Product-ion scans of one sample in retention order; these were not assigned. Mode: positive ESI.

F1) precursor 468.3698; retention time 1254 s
# ProductMz	Relative [%]
397.3056	100
415.3169	57
395.2954	36
398.3203	30
413.3078	24
416.3208	19
414.3021	17
396.2991	15
105.0712	9
466.2907	8
399.3138	7
95.0833	5
289.2210	5
417.3333	5
433.2667	4
107.0834	4
379.2923	4
453.3006	4
451.2648	4
133.0960	4
109.0932	3
131.0903	3

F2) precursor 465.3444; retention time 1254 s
# ProductMz	Relative [%]
397.3034	100
413.2979	85
411.2865	83
395.2932	67
414.3098	58
396.2918	37
415.3118	34
412.2933	32
105.0708	25
393.2744	21
463.2679	20
107.0863	14
95.0790	12
383.2601	11
109.0929	9
405.2184	9
365.2917	9
445.3033	9
265.2176	7
446.2802	7
339.2511	7
112.0841	7

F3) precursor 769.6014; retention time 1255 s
# ProductMz	Relative [%]
367.2963	100
438.3560	67
459.2956	60
349.1913	55
351.2030	45
385.3049	44
767.5138	42
443.3122	39
313.2551	37
335.2175	34
352.2874	33
453.2940	33
481.2803	33
477.2048	28
295.2210	28
386.3179	28
316.1060	27
111.0736	27
413.2537	26
414.2580	26
357.1892	25
478.2702	24

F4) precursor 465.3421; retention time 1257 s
# ProductMz	Relative [%]
413.3006	100
411.2848	42
395.2862	41
414.2997	21
412.2967	13
396.2946	8
365.2810	7
415.3047	6
107.0850	5
431.3114	5
265.2039	4
105.0663	4
463.3071	4
397.3166	4
295.2046	3
393.2769	3
95.0765	3
281.1612	3

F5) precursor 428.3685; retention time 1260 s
# ProductMz	Relative [%]
309.2751	100
409.3005	23
426.3035	21
310.2836	18
411.2706	16
271.2005	13
355.2779	12
380.2960	10
97.0587	10
394.3283	10
393.2764	10
105.0776	9
410.2868	9
293.2197	8
329.2289	7
95.0884	7
395.0878	7
282.2270	6
395.2927	6
109.1079	6
169.0859	6
407.0903	6

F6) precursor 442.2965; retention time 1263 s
# ProductMz	Relative [%]
442.2988	100
440.2838	74
281.1418	11
380.3156	11
315.2282	10
289.1862	8
316.2260	6
342.2366	5
387.2936	5
280.1501	5
405.2459	5
424.2566	5
426.3304	5
277.2070	5
317.2804	4
264.1595	4
343.0909	4
279.2329	4
213.7706	4
267.2430	4
301.1385	4
162.0984	4

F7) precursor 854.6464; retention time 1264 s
# ProductMz	Relative [%]
436.3396	100
437.3419	89
383.2911	76
441.2933	52
384.2972	49
440.2788	29
438.3446	23
365.2805	18
366.2887	13
385.2916	11
439.2685	8
442.2967	6
375.2611	4
448.3100	4
820.4838	3
304.9048	3
401.2876	3
349.2109	3
423.1848	3
449.2931	3
437.9112	3
529.3387	3

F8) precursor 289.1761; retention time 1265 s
# ProductMz	Relative [%]
289.1725	100
108.0580	14
99.0209	14
116.0618	12
91.0472	11
107.0734	11
105.0310	11
111.0818	11
93.0670	10
133.0918	10
96.0855	10
105.0734	10
287.1650	10
270.2319	9
263.2007	8
269.1427	7
109.0918	6
46.9549	5
103.0468	5
273.1784	4
91.8750	4
285.7273	4

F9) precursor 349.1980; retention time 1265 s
# ProductMz	Relative [%]
349.1956	100
267.2133	3
121.0565	3
287.1888	3
331.1685	3
331.2707	3
95.0842	3
262.1720	3
251.0685	2
160.9871	2
185.0735	2
263.1645	2
284.0995	2
333.1424	2
347.2787	2
303.1387	2
298.1831	2
332.0953	2
316.1421	2
105.0324	2
347.1549	2
103.0462	2

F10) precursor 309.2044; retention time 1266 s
# ProductMz	Relative [%]
275.1978	100
291.1836	74
105.0658	66
293.2920	42
307.2156	42
293.1996	39
109.0423	38
263.1868	37
257.1916	34
107.0841	32
265.2102	24
293.1189	24
99.0712	21
273.1832	21
292.1914	21
292.0619	20
108.0920	19
119.0865	19
125.0515	19
93.0658	18
268.0493	18
283.1154	18

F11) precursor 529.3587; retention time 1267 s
# ProductMz	Relative [%]
475.3156	100
121.0637	77
493.3311	38
289.1733	22
476.3259	22
103.0545	12
527.3406	10
510.2455	9
367.2394	9
355.2557	8
526.3339	8
515.1854	7
494.3471	7
109.0886	7
122.0629	7
337.2536	6
474.3054	6
457.3318	6
496.3152	6
477.3248	6
513.3561	6
511.2404	6

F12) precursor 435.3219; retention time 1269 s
# ProductMz	Relative [%]
383.2943	100
367.2998	84
385.3104	46
400.2805	32
355.2604	31
384.2941	27
349.2891	21
365.2834	17
337.2545	12
433.3042	12
382.2704	10
401.2915	10
105.0697	8
356.2639	7
119.0824	7
107.0809	5
113.0968	4
265.1954	4
381.3192	4
340.2813	4
121.0995	4
129.0662	4

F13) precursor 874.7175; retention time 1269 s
# ProductMz	Relative [%]
368.2990	100
439.3617	93
367.3046	89
438.3539	84
859.6927	82
858.6917	76
384.3305	59
385.3113	57
386.3148	54
441.2906	49
369.3050	42
349.2837	39
443.3081	38
454.3887	36
455.3882	33
365.3261	32
350.2900	30
440.3703	29
404.3201	28
440.2941	27
422.3252	25
366.3286	24

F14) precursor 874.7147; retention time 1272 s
# ProductMz	Relative [%]
368.2986	100
439.3613	98
386.3103	75
443.3097	69
367.3006	68
438.3537	67
455.2997	64
858.6853	62
454.2910	54
385.3141	52
859.6895	51
455.3718	48
366.3253	44
860.6837	42
365.3166	41
440.3561	34
403.3127	33
457.3148	33
350.2928	32
456.3018	30
349.2817	22
404.3152	22

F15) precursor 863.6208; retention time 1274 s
# ProductMz	Relative [%]
433.3074	100
432.3118	91
434.3137	30
443.3001	15
444.3173	14
339.2648	11
340.2663	9
445.2916	9
414.2871	8
415.2988	7
476.2816	7
435.2979	5
321.2783	5
430.2657	4
527.1929	4
849.5560	4
444.1707	4
459.3179	4
105.0727	4
385.3179	4
411.2880	4
350.2432	3

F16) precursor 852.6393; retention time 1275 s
# ProductMz	Relative [%]
432.3136	100
433.3127	83
434.3128	31
385.3067	25
445.2651	22
411.3314	18
417.3157	17
454.3058	17
477.2738	15
423.2289	15
415.3034	14
365.2827	14
334.1822	14
422.1910	13
432.1077	12
322.2402	12
435.1787	12
419.2569	12
339.2647	11
309.2238	10
420.2947	10
439.3513	10

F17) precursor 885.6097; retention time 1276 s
# ProductMz	Relative [%]
454.2909	100
383.3416	89
309.1158	72
455.2953	70
468.2756	27
603.3961	26
452.3782	25
457.3192	23
456.2968	22
471.1662	19
544.1018	15
365.3294	14
99.0755	12
458.3187	12
486.3009	12
384.3458	12
751.2615	12
109.0996	12
319.1495	11
401.3344	11
404.7111	11
550.9246	10

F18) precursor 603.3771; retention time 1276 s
# ProductMz	Relative [%]
410.3035	100
603.3705	64
411.3098	32
101.0567	16
392.2938	14
335.2152	7
585.3627	7
412.3055	5
601.3439	4
315.1774	4
307.1898	4
317.2019	4
393.2834	3
600.4127	3
308.1787	3

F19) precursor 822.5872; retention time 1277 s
# ProductMz	Relative [%]
822.5836	100
806.5258	33
432.3040	32
445.2553	23
476.2683	21
377.1873	20
433.3182	20
406.1427	15
384.2036	15
808.5660	15
357.2589	14
455.3603	14
470.0728	13
508.3172	12
431.2564	12
454.2948	12
117.0631	12
353.2109	12
471.2592	12
509.2386	12
365.1115	11
269.1287	11

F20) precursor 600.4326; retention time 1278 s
# ProductMz	Relative [%]
410.3028	100
101.0555	77
383.3311	16
411.3033	14
392.2874	12
307.1909	10
584.3899	9
583.4045	8
401.3247	8
315.1958	8
335.2208	7
308.1808	7
102.0601	7
333.2072	6
275.1968	6
343.1062	6
305.2100	6
291.1780	5
598.2800	5
318.2111	5
284.2063	5
413.2765	5

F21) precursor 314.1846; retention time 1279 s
# ProductMz	Relative [%]
277.2110	100
105.0699	95
258.1223	89
278.2216	84
295.2211	84
91.0470	79
119.0829	74
97.0664	60
101.0548	51
109.0940	51
121.1021	49
266.0992	45
296.2297	41
120.0952	36
312.3347	35
284.0674	35
117.0756	30
267.1587	29
111.1006	29
100.0803	27
281.2369	27
125.0717	25

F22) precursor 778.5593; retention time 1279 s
# ProductMz	Relative [%]
778.5501	100
761.5270	21
762.5136	13
335.2119	8
606.5345	7
470.2887	7
365.2728	6
415.2479	6
468.2699	6
355.2704	6
487.2923	5
465.2140	5
133.0840	5
458.3339	5
467.2415	5
591.4856	4
128.0804	4
474.2484	4
431.7408	4
576.1429	4
765.2955	4
310.2362	4

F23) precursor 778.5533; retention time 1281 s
# ProductMz	Relative [%]
778.5477	100
761.5325	15
335.2176	11
762.5192	6
133.0841	6
469.2442	5
468.2339	4
336.2153	4
635.3803	4
605.5404	4
457.3214	3
353.2150	3
351.1951	3
317.2195	3
345.1754	3
450.3374	3
606.5601	3
397.2966	3
330.1579	3
760.3348	3
471.3007	3
256.1698	3

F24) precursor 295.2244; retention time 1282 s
# ProductMz	Relative [%]
277.2160	100
278.2159	24
295.2224	11
111.0413	9
119.0817	7
268.1067	6
107.0943	6
95.0818	6
275.1861	5
97.0599	5
113.0914	4
260.2193	4
269.1037	4
91.0504	3

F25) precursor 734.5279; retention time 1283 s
# ProductMz	Relative [%]
734.5242	100
717.4901	31
718.4947	10
335.2161	7
732.5474	7
441.2941	7
442.3197	4
591.3456	3
421.2441	3
309.1902	3
353.2206	3
719.4988	3
357.1929	3
715.4999	2
336.2154	2
117.0854	2
339.2517	2
424.2173	2
302.1816	2
317.2209	2
265.1466	2
399.3091	2

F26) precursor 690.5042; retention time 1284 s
# ProductMz	Relative [%]
690.4973	100
335.2144	42
673.4631	38
674.4642	28
336.2233	16
379.2382	11
675.4709	10
441.3024	9
688.3652	8
547.3284	8
688.4795	7
399.2387	7
351.2057	7
377.2161	6
315.1960	6
317.1820	6
361.2598	6
688.2224	6
371.2360	6
439.3569	6
443.2487	6
290.1296	6

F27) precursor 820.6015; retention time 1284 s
# ProductMz	Relative [%]
442.2851	100
441.2786	50
443.2942	42
461.2323	37
391.2299	29
405.2323	27
135.1022	26
325.2198	25
408.3452	24
395.2624	24
413.2251	23
452.3637	22
413.3130	22
355.2650	21
468.2395	21
528.3405	20
619.2765	19
397.2460	19
529.2891	18
117.0869	18
403.1965	18
511.2504	18

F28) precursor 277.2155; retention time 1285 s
# ProductMz	Relative [%]
277.2188	100
131.0880	24
120.0861	23
114.0852	14
165.0248	7
140.9823	5

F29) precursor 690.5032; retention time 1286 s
# ProductMz	Relative [%]
690.4952	100
673.4707	38
674.4740	14
133.0825	5
675.4802	5
333.1964	4
485.3039	4
315.1877	4
335.2152	4
547.3167	3
442.2919	3
441.2904	2
377.2031	2
379.2216	2
381.2569	2
688.3954	2
395.2463	2
371.2399	2
629.4360	2
622.4062	2
630.4329	2
551.4910	2

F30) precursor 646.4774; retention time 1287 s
# ProductMz	Relative [%]
646.4690	100
335.2129	50
629.4446	46
333.2009	39
336.2168	13
630.4484	10
631.4387	9
643.3763	8
315.1806	8
437.2673	8
644.3932	8
334.1985	6
421.2232	6
337.2443	6
359.2292	6
355.2642	6
504.3279	5
292.1862	5
527.2786	5
346.2436	5
270.0345	4
329.9122	4

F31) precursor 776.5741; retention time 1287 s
# ProductMz	Relative [%]
776.5685	100
605.5498	43
606.5457	38
359.2249	24
441.2894	21
759.5598	20
335.2139	19
760.5237	18
401.2459	18
367.1617	17
295.2173	16
436.3329	16
483.2787	15
224.7982	14
403.2288	14
485.3404	11
354.2306	11
277.2132	10
465.3767	10
363.1714	10
447.2900	10
442.2901	10

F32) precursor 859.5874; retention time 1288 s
# ProductMz	Relative [%]
441.2913	100
442.2971	82
443.2792	40
445.2519	13
401.2533	12
520.3035	11
531.1341	10
433.3593	10
335.2308	10
422.3057	9
458.3015	9
305.2155	8
355.2704	8
383.2024	8
414.3230	8
348.1612	8
608.1797	8
95.0826	8
459.2521	8
827.4468	8
842.5903	8
449.2626	8

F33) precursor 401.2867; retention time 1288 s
# ProductMz	Relative [%]
383.2917	100
365.2771	63
366.2906	48
384.2974	45
367.2873	44
283.2054	36
119.0847	29
311.2282	23
336.2874	21
105.0667	21
267.1670	21
312.2590	20
310.2747	17
277.2068	17
107.0816	16
295.2321	15
116.0563	15
299.1618	14
361.1859	13
110.0736	12
185.0983	12
273.1848	12

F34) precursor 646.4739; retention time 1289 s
# ProductMz	Relative [%]
646.4721	100
629.4402	61
630.4550	31
335.2141	14
333.2054	8
353.2077	7
503.3045	6
459.2736	5
453.3434	4
133.0849	4
334.2138	3
397.2557	3
541.3860	3
585.4235	3
336.2100	3
644.3850	3
315.1907	3
441.2816	3
267.1591	2
352.2451	2
283.0910	2
586.4470	2

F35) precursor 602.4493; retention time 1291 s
# ProductMz	Relative [%]
602.4427	100
585.4227	91
586.4196	29
459.2780	19
587.4224	10
600.3250	10
101.0584	8
355.2683	7
133.0787	7
497.3661	7
415.2537	6
460.2837	6
353.2138	6
537.2689	6
564.4188	6
300.1613	5
541.3999	5
425.3079	5
600.4631	5
273.1415	5
315.1911	5
371.2295	5

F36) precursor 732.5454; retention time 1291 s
# ProductMz	Relative [%]
732.5399	100
715.5172	35
291.2066	17
315.1872	10
717.5074	9
349.2497	8
716.5134	8
105.0646	7
292.2079	7
425.2335	6
117.0891	6
729.3572	6
479.3499	5
407.3029	5
730.4723	5
351.2428	4
408.3056	4
325.2591	4
333.1858	4
293.2007	4
313.2715	4
442.2950	4

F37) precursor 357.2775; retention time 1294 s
# ProductMz	Relative [%]
105.0665	100
107.0837	97
324.3057	92
95.0841	79
91.0474	73
355.2573	72
263.2038	68
119.0786	64
93.0713	60
301.2384	54
271.1018	50
355.0308	47
159.0990	45
315.1944	42
323.2453	42
113.9871	40
276.2233	40
299.2015	39
287.2478	37
295.3311	36
321.2610	36
102.0813	35

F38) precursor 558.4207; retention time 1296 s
# ProductMz	Relative [%]
541.3902	100
558.4197	57
415.2539	20
542.3987	20
317.2098	10
497.3651	8
133.0799	7
327.2045	7
543.3964	6
318.2164	5
453.3346	5
521.3168	5
371.2239	5
520.3322	4
303.2505	4
309.1850	4
134.0839	3
283.1698	3
305.2087	3
259.2260	3
353.2121	3
319.2172	3

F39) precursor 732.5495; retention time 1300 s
# ProductMz	Relative [%]
732.5434	100
715.5190	24
437.2809	16
349.2596	14
317.2064	14
291.2142	11
716.5198	10
117.0875	6
465.3463	5
407.2973	4
292.2109	3
318.2091	3
295.2253	3
438.3239	3
541.3977	3
441.1348	2
425.3172	2
483.3439	2
309.2222	2
441.2603	2
421.3252	2
426.3181	2

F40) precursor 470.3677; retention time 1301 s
# ProductMz	Relative [%]
453.3364	100
327.2032	39
454.3357	20
455.3347	12
133.0874	11
365.2847	11
328.2054	8
105.0599	7
470.3730	6
283.1785	6
309.2073	5
89.0553	5
117.0776	5
107.0501	5
129.0620	4
108.0894	4
409.3094	4
403.2457	4
452.2668	4
468.2826	3
131.0977	3
313.2639	3

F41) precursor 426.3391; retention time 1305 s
# ProductMz	Relative [%]
409.3090	100
283.1696	51
133.0840	16
410.3137	15
365.2871	9
321.2668	7
411.2837	7
105.0746	7
273.1384	6
293.2220	6
408.2709	6
284.1934	6
344.9500	4
424.2751	4
265.1787	4
389.2676	4
309.2805	4
392.2719	4
143.0907	4
335.2221	4
296.1205	4
309.1930	4

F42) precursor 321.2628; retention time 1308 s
# ProductMz	Relative [%]
321.2593	100
319.2254	82
303.2358	73
111.1110	69
107.0872	44
153.0743	39
112.0406	31
278.0816	29
105.0671	27
301.2032	26
302.2475	26
106.0534	25
118.0643	24
283.1863	21
267.1918	20
109.9949	16
287.2236	11
118.9418	8
131.0238	4

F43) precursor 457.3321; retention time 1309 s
# ProductMz	Relative [%]
457.3254	100
384.3305	10
439.3213	7
455.2670	4
105.0632	4
393.3050	4
417.3208	3
133.0949	3
402.3373	3
119.0710	3
295.2600	3
275.1932	3
440.3284	3
421.3271	2
375.2979	2
91.0493	2
293.1995	2
351.7332	2
283.2466	2
413.2794	2
385.3467	2
438.4314	2

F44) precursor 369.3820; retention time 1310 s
# ProductMz	Relative [%]
369.3820	100
324.3266	45
325.3288	10
326.3269	1

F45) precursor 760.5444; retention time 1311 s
# ProductMz	Relative [%]
760.5358	100
743.4856	19
307.1940	12
415.2674	11
375.2055	10
99.0698	10
330.1909	9
647.3862	9
419.2279	9
457.3202	8
367.2269	8
376.2699	8
535.0927	8
355.2656	8
744.4790	8
461.3344	8
125.0182	7
374.3527	7
453.2484	7
105.0632	7
352.2087	7
359.2321	7

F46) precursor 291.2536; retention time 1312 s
# ProductMz	Relative [%]
275.1981	100
105.0629	53
273.1182	53
91.0514	51
117.0658	48
96.0428	46
95.0091	29
249.2144	29
257.2014	28
276.2032	26
274.0909	25
274.2314	23
109.0056	22
111.1079	20
289.1496	20
289.3293	9
117.8954	8

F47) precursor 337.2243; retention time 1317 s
# ProductMz	Relative [%]
335.2159	100
110.0573	57
303.2462	45
97.0595	38
99.0986	24
320.1553	24
313.7223	21
285.2126	20
319.2016	20
105.0858	20
117.0731	20
301.1812	19
317.7585	19
121.1047	19
318.2434	18
119.1013	17
177.1216	17
182.9950	17
267.2151	17
137.1021	17
131.0838	16
321.2075	16

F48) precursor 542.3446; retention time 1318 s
# ProductMz	Relative [%]
371.2538	100
353.2473	84
372.2609	43
469.3253	38
540.3025	24
133.0965	21
490.3313	20
389.2508	18
507.3151	18
91.0519	18
292.0669	16
103.0467	16
487.3607	15
508.3184	14
539.2863	14
456.2672	12
489.2935	12
355.2410	12
315.1880	11
413.2624	11
344.2313	11
379.2342	11

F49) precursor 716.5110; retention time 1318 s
# ProductMz	Relative [%]
716.5085	100
315.2007	15
365.2100	11
373.2585	11
405.1917	11
714.4835	10
115.0652	9
471.2956	9
157.1243	9
311.1160	9
427.2400	8
713.4037	8
713.9604	8
383.2276	8
403.2284	7
404.1704	7
699.4871	7
130.0330	7
577.3513	7
344.2386	7
402.2336	7
412.1298	7

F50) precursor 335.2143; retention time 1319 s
# ProductMz	Relative [%]
335.2154	100
316.2017	33
270.1962	14
333.1904	9
317.1928	8
273.2057	6
331.2579	5
315.1922	5
110.0591	5
109.0989	5
271.1409	5
333.3363	5
278.1109	4
319.1773	4
108.0535	4
131.0603	4
276.0814	3
172.1289	3
147.0745	3
301.0417	3
260.0789	3
142.0676	2

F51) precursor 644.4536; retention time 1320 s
# ProductMz	Relative [%]
335.2157	100
644.4487	77
315.1897	33
625.4362	28
626.4435	18
627.4246	16
316.1999	13
333.1979	12
569.3716	11
365.2254	11
277.2114	11
570.3660	9
641.3312	8
318.2032	7
329.2188	7
296.2261	7
337.1689	6
642.3528	6
331.2021	6
628.3989	6
607.3868	6
422.2975	6

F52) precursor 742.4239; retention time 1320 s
# ProductMz	Relative [%]
401.2876	100
402.2914	26
383.2763	22
742.4232	15
335.2257	14
315.1946	12
109.0313	9
427.2349	8
429.2600	8
428.2015	7
739.4764	7
105.0682	6
365.2579	6
431.2627	6
457.3026	5
373.1662	5
336.2205	5
316.1895	5
447.2448	5
563.3339	5
534.2073	4
378.2017	4

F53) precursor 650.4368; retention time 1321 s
# ProductMz	Relative [%]
335.2166	100
336.2138	29
337.2023	14
537.4857	5
338.1785	5
355.2632	4

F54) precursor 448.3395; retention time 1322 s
# ProductMz	Relative [%]
395.2938	100
396.2957	26
413.3056	15
377.2780	10
448.3357	9
446.2604	9
269.1799	8
429.2874	8
313.2068	8
414.3004	7
397.3081	5
105.0648	5
327.1974	5
415.2647	5
307.2715	4
314.2058	4
360.2707	4
91.0464	4
430.3029	3
95.0788	3
390.1569	3

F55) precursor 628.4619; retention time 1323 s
# ProductMz	Relative [%]
628.4537	100
315.1904	84
335.2194	69
317.2040	68
611.4191	56
316.1984	53
337.2008	43
331.2291	39
283.1756	33
301.1522	31
336.2028	29
357.2520	26
333.1969	24
459.2954	23
107.0841	22
457.3178	22
285.1238	22
302.1406	22
105.0772	21
376.1987	21
318.2057	20
567.1670	20

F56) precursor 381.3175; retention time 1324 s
# ProductMz	Relative [%]
105.0676	100
363.2946	90
379.2300	53
274.1136	45
281.2264	38
336.1311	35
285.1122	26
345.2351	26
107.0828	24
121.0926	24
95.0805	23
157.1012	23
260.1218	23
331.3174	23
283.0663	22
121.0439	22
311.2443	22
348.2521	22
113.0902	21
277.2160	21
111.0414	20
330.2455	20

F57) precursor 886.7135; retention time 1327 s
# ProductMz	Relative [%]
453.3582	100
399.3185	46
457.3246	43
471.3044	26
284.0927	24
871.6588	24
458.3639	23
521.3329	22
400.3089	21
309.1020	21
455.0715	21
559.3043	20
500.2383	20
534.3384	20
348.1529	20
341.2683	19
788.4886	19
296.0898	19
421.1588	19
494.3035	19
267.1706	18
355.1858	18

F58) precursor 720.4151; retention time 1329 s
# ProductMz	Relative [%]
361.2733	100
379.2834	97
380.2769	22
362.2753	17
718.5126	12
117.0647	12
105.0675	12
287.2292	9
333.1940	8
288.2379	7
718.3221	7
351.2245	7
411.2251	6
363.2907	5
688.4653	5
361.3925	5
473.3018	5
97.0202	5
717.4829	5
331.2039	5
119.0780	5
381.2806	5

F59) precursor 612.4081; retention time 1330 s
# ProductMz	Relative [%]
315.1854	100
610.3839	86
327.1995	73
415.2471	67
355.2084	65
335.3943	62
339.1923	59
575.3193	57
525.2557	56
317.1886	54
564.3521	54
610.4910	54
596.3162	53
323.1490	52
419.1734	52
107.0765	51
578.3860	50
608.3830	50
147.0999	48
373.2742	48
401.1083	48
220.9469	47

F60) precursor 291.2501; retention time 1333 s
# ProductMz	Relative [%]
105.0718	100
275.1906	83
215.8916	51
277.1707	48
145.0874	44
93.0644	42
273.1634	41
125.0182	40
177.1253	36
107.0696	35
127.0403	35
258.0850	32
261.1259	30
133.0597	30
289.2245	28
146.0618	24
90.9301	21
132.0526	18
115.0474	12

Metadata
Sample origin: Microbacteriaceae
Instrument: micrOTOF-Q II
Sample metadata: material: bacterial culture extract; setting: marine, Antarctica; medium: A1 liquid medium; method: C18 reverse phase, ESI positive, micrOTOF-Q II; extract: ethyl acetate; insecticidal activity class: C
Dataset: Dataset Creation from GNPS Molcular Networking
